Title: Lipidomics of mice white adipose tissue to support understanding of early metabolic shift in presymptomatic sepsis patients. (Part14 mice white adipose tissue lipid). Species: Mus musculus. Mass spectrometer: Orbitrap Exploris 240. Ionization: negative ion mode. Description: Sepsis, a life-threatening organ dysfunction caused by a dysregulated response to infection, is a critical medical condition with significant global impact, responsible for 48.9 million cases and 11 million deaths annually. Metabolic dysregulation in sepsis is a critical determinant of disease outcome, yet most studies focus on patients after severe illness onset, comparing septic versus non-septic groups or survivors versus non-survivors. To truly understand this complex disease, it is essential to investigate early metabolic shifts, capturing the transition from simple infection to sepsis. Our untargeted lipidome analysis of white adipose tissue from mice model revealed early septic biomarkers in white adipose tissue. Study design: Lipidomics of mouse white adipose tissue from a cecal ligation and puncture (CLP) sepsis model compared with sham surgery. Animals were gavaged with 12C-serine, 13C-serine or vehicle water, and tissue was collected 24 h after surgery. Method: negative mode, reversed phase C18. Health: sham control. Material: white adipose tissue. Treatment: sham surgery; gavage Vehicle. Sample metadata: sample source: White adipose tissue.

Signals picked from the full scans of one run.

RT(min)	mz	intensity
6.05	221.842	4.3e5
6.05	225.897	2.9e5
6.05	229.921	2.7e5
6.05	239.949	2.5e5
6.05	231.917	1.9e5
6.05	352.853	1.6e5
6.05	231.932	1.5e5
6.08	215.868	4.1e5
6.08	221.025	2.4e5
6.08	341.049	2.4e5
6.08	954.124	1.9e5
6.08	1088.015	1.6e5
6.10	256.955	3.6e5
6.11	846.011	7.3e5
6.11	844.013	6.3e5
6.11	878.123	2.2e5
6.12	874.100	3.8e5
6.12	817.151	2.9e5
6.13	719.149	9.7e5
6.13	851.562	4.5e5
6.13	993.050	4.4e5
6.13	828.562	4.3e5
6.13	786.507	2.2e5
6.15	994.047	8.2e5
6.15	723.145	3.3e5
6.15	953.175	2.8e5
6.15	982.079	2.4e5
6.15	991.187	1.9e5
6.16	1026.114	3.7e5
6.16	1028.113	2.3e5
6.16	310.931	2.2e5
6.16	596.122	2.0e5
6.16	639.128	1.9e5
6.17	850.560	7.4e5
6.17	1018.085	5.7e5
6.17	683.172	4.5e5
6.17	992.188	2.5e5
6.18	952.175	8.5e5
6.18	945.203	7.1e5
6.18	203.074	5.7e5
6.18	1016.085	4.8e5
6.18	997.162	3.2e5
6.18	655.158	2.5e5
6.19	902.215	4.7e5
6.19	201.071	4.1e5
6.19	1044.120	3.7e5
6.19	922.106	3.5e5
6.19	1034.089	2.5e5
6.19	983.083	2.5e5
6.19	736.493	2.4e5
6.19	1015.166	2.1e5
6.19	502.859	1.9e5
6.19	248.900	1.8e5
6.20	298.047	6.5e5
6.20	953.121	4.6e5
6.20	299.044	3.9e5
6.20	973.099	3.6e5
6.20	1020.081	3.5e5
6.20	922.177	2.6e5
6.20	911.196	2.5e5
6.20	990.105	2.4e5
6.20	378.918	2.0e5
6.20	320.886	1.9e5
6.21	931.135	9.2e5
6.21	803.104	6.5e5
6.21	946.203	5.7e5
6.21	997.046	4.2e5
6.21	960.134	3.9e5
6.21	1027.115	3.8e5
6.21	954.075	3.1e5
6.21	1036.087	3.0e5
6.21	989.208	3.0e5
6.21	227.492	2.8e5
6.21	508.876	2.7e5
6.22	992.049	5.6e5
6.22	898.203	5.3e5
6.22	921.104	3.8e5
6.22	913.191	3.0e5
6.22	908.211	2.1e5
6.22	803.196	1.8e5
6.23	961.133	4.4e5
6.23	981.077	4.1e5
6.23	979.077	3.8e5
6.24	923.104	3.5e5
6.24	965.110	3.0e5
6.24	991.191	2.5e5
6.24	991.104	2.0e5
6.25	964.110	2.8e5
6.26	1017.085	4.4e5
6.26	1015.166	1.7e5
6.28	996.045	6.1e5
6.29	995.048	5.3e5
6.30	788.073	2.6e5
6.30	365.884	1.8e5
6.31	769.148	2.8e5
6.31	778.044	2.8e5
6.31	770.149	2.3e5
6.32	489.828	1.5e5
6.32	769.189	1.4e5
6.33	773.068	3.3e5
6.33	774.069	2.9e5
6.33	835.046	2.1e5
6.33	790.071	2.0e5
6.33	774.144	1.7e5
6.33	766.096	1.4e5
6.34	806.042	5.3e5
6.34	755.175	5.2e5
6.34	835.116	2.8e5
6.34	776.066	2.1e5
6.34	805.103	2.0e5
6.34	858.060	2.0e5
6.34	842.071	1.7e5
6.34	843.148	1.7e5
6.34	879.077	1.4e5
6.35	756.175	5.9e5
6.35	742.155	2.9e5
6.35	1422.261	2.7e5
6.35	855.054	2.0e5
6.35	844.014	1.9e5
6.35	896.082	1.7e5
6.35	864.163	1.5e5
6.35	826.100	1.5e5
6.36	816.070	5.4e5
6.36	831.043	5.3e5
6.36	1367.350	4.6e5
6.36	771.146	4.5e5
6.36	846.009	3.6e5
6.36	886.052	3.2e5
6.36	832.117	2.8e5
6.36	639.128	2.8e5
6.36	775.067	2.6e5
6.36	868.048	2.2e5
6.36	854.050	1.7e5
6.36	842.146	1.6e5
6.36	227.494	1.6e5
6.37	945.020	4.5e5
6.37	878.077	2.6e5
6.37	768.189	2.4e5
6.37	841.071	2.2e5
6.37	897.153	2.0e5
6.37	825.060	1.9e5
6.37	888.052	1.7e5
6.37	857.054	1.7e5
6.37	813.193	1.5e5
6.37	814.194	1.5e5
6.37	863.161	1.4e5
6.38	943.022	5.5e5
6.38	744.148	1.4e5
6.40	964.076	3.8e5
6.40	853.134	2.2e5
6.40	803.101	1.4e5
6.40	897.083	1.3e5
6.41	727.107	8.3e5
6.41	944.020	6.8e5
6.41	894.156	6.8e5
6.41	942.022	4.5e5
6.41	1028.049	3.8e5
6.41	1020.018	2.5e5
6.41	956.518	1.9e5
6.41	804.104	1.9e5
6.41	881.156	1.7e5
6.41	1018.020	1.6e5
6.41	1007.149	1.6e5
6.41	880.155	1.6e5
6.41	932.146	1.5e5
6.42	933.125	7.2e5
6.42	894.547	3.1e5
6.42	1010.127	2.0e5
6.42	493.242	1.8e5
6.42	1009.129	1.7e5
6.43	215.868	3.8e5
6.43	239.949	1.8e5
6.43	1038.079	1.6e5
6.43	320.886	1.5e5
6.44	225.897	1.9e5
6.44	1102.067	1.4e5
6.44	313.968	1.3e5
6.45	221.025	2.6e5
6.45	229.920	2.4e5
6.45	255.822	1.5e5
6.45	257.819	1.4e5
6.46	219.845	6.0e5
6.46	712.492	3.2e5
6.46	502.137	1.5e5
6.46	263.889	1.3e5
6.47	207.837	5.1e5
6.47	205.840	4.8e5
6.47	788.072	2.3e5
6.47	261.892	1.9e5
6.47	299.002	1.6e5
6.47	221.889	1.3e5
6.48	221.842	3.9e5
6.48	303.939	1.7e5
6.48	229.874	1.6e5
6.48	219.892	1.5e5
6.49	778.044	3.6e5
6.49	231.917	1.4e5
6.50	217.866	2.9e5
6.50	769.148	2.9e5
6.50	341.049	2.6e5
6.50	209.834	2.0e5
6.50	892.084	1.3e5
6.55	920.125	2.1e5
6.56	826.100	1.1e6
6.56	806.041	8.8e5
6.56	835.116	4.3e5
6.57	817.071	1.0e6
6.57	1421.265	8.8e5
6.57	841.072	8.4e5
6.57	1423.263	7.3e5
6.57	886.053	5.8e5
6.57	863.163	5.6e5
6.57	835.047	5.3e5
6.57	832.120	4.9e5
6.57	766.095	3.8e5
6.57	897.082	3.5e5
6.57	857.059	2.0e5
6.58	831.043	1.1e6
6.58	868.048	8.7e5
6.58	661.109	8.0e5
6.58	843.148	7.7e5
6.58	203.074	5.8e5
6.58	864.164	5.3e5
6.58	833.121	5.1e5
6.58	783.099	4.2e5
6.59	594.061	7.6e5
6.59	522.083	7.5e5
6.59	878.076	7.3e5
6.59	834.117	6.0e5
6.59	595.059	5.9e5
6.59	771.146	5.1e5
6.59	772.147	4.6e5
6.59	754.178	4.6e5
6.59	663.108	4.0e5
6.59	846.011	2.9e5
6.60	1422.263	1.0e6
6.60	751.160	7.1e5
6.60	1420.264	6.9e5
6.60	773.144	6.4e5
6.60	752.159	5.7e5
6.60	896.083	5.2e5
6.60	567.088	4.6e5
6.60	523.081	4.2e5
6.60	227.494	4.0e5
6.60	611.132	4.0e5
6.60	828.146	3.1e5
6.61	595.094	6.8e5
6.61	870.047	5.5e5
6.61	784.100	3.4e5
6.61	524.080	3.0e5
6.61	662.109	2.9e5
6.62	845.084	3.8e5
6.62	201.071	3.7e5
6.63	832.092	1.1e6
6.63	842.147	8.0e5
6.63	461.115	1.6e5
6.64	966.103	3.3e5
6.64	742.155	2.4e5
6.64	808.534	2.1e5
6.66	1028.047	1.9e5
6.67	849.118	3.0e5
6.67	555.230	2.2e5
6.68	803.104	5.2e5
6.68	494.106	1.9e5
6.69	553.232	2.8e5
6.70	569.195	4.5e5
6.70	590.197	4.3e5
6.70	953.121	3.5e5
6.70	880.213	2.2e5
6.70	624.205	1.6e5
6.70	246.852	1.2e5
6.71	600.225	3.7e5
6.71	239.949	3.5e5
6.71	544.194	3.4e5
6.71	310.931	2.3e5
6.71	967.174	1.9e5
6.72	591.329	5.9e5
6.72	215.868	5.1e5
6.72	221.025	5.1e5
6.72	547.322	3.3e5
6.72	877.126	2.3e5
6.72	969.173	1.6e5
6.72	610.254	1.4e5
6.72	421.226	1.4e5
6.74	225.897	3.5e5
6.75	968.173	1.7e5
6.75	207.976	1.7e5
6.75	491.359	1.5e5
6.79	939.161	1.2e6
6.80	817.157	9.8e5
6.80	727.107	5.2e5
6.80	883.539	1.9e5
6.80	346.018	1.3e5
6.81	815.553	7.6e5
6.81	877.523	4.4e5
6.81	945.510	2.4e5
6.81	239.903	1.5e5
6.81	801.135	1.3e5
6.82	952.051	4.2e5
6.82	931.132	2.9e5
6.82	229.874	2.4e5
6.82	737.536	2.1e5
6.82	976.132	2.0e5
6.82	799.527	1.5e5
6.83	962.079	4.3e5
6.83	933.126	3.9e5
6.83	968.102	2.9e5
6.83	967.104	2.7e5
6.83	892.488	1.7e5
6.83	893.493	1.6e5
6.83	271.921	1.4e5
6.84	929.132	2.2e5
6.84	799.137	1.9e5
6.86	738.507	7.8e5
6.87	930.132	1.8e5
6.87	1041.078	1.7e5
6.88	850.560	8.3e5
6.88	1007.148	7.1e5
6.90	956.151	2.4e5
6.91	1011.127	3.6e5
6.91	1038.078	3.6e5
6.92	1028.050	7.1e5
6.92	958.072	3.0e5
6.92	586.228	2.0e5
6.92	1026.068	1.2e5
6.93	1020.018	3.9e5
6.93	1018.021	3.1e5
6.93	576.199	1.7e5
6.93	770.512	1.7e5
6.94	956.073	2.3e5
6.94	303.939	1.9e5
6.97	219.892	1.4e5
6.99	205.840	5.8e5
6.99	207.837	5.4e5
6.99	209.834	2.0e5
6.99	750.529	1.8e5
7.03	1102.068	1.3e5
7.05	1104.066	1.5e5
7.06	850.624	1.3e5
7.10	734.293	1.7e5
7.10	876.575	1.3e5
7.11	572.204	1.3e5
7.12	255.822	1.7e5
7.15	773.581	1.8e5
7.20	920.172	2.9e5
7.21	202.079	6.6e5
7.21	203.087	2.0e5
7.21	948.070	1.7e5
7.22	860.199	2.5e5
7.22	912.135	1.3e5
7.23	916.146	9.0e5
7.23	859.198	2.8e5
7.23	894.093	2.7e5
7.23	922.170	2.5e5
7.23	919.096	2.1e5
7.23	904.127	2.1e5
7.23	911.062	2.0e5
7.23	921.174	1.9e5
7.23	909.066	1.7e5
7.23	930.199	1.7e5
7.23	956.098	1.6e5
7.24	952.051	1.7e5
7.24	942.025	1.5e5
7.24	933.134	1.5e5
7.24	946.072	1.5e5
7.24	964.075	1.3e5
7.25	776.544	6.5e5
7.25	817.157	1.9e5
7.25	953.053	1.6e5
7.25	954.049	1.6e5
7.25	720.222	1.5e5
7.25	710.193	1.2e5
7.33	956.073	1.6e5
7.34	257.819	1.9e5
7.36	219.845	7.3e5
7.38	762.507	1.1e6
7.38	956.517	2.1e5
7.40	894.547	4.1e5
7.41	502.138	2.2e5
7.41	816.531	1.6e5
7.41	893.154	1.6e5
7.41	1024.504	1.5e5
7.42	221.842	5.1e5
7.42	261.892	2.6e5
7.43	231.918	1.8e5
7.43	560.205	1.6e5
7.43	221.889	1.4e5
7.44	217.866	3.3e5
7.44	229.920	3.2e5
7.44	352.853	2.1e5
7.44	231.931	1.9e5
7.44	313.968	1.8e5
7.44	263.889	1.6e5
7.48	746.512	3.9e5
7.48	696.278	3.0e5
7.51	720.497	1.4e5
7.54	912.030	7.1e5
7.54	903.999	3.7e5
7.54	947.082	2.1e5
7.54	902.000	2.0e5
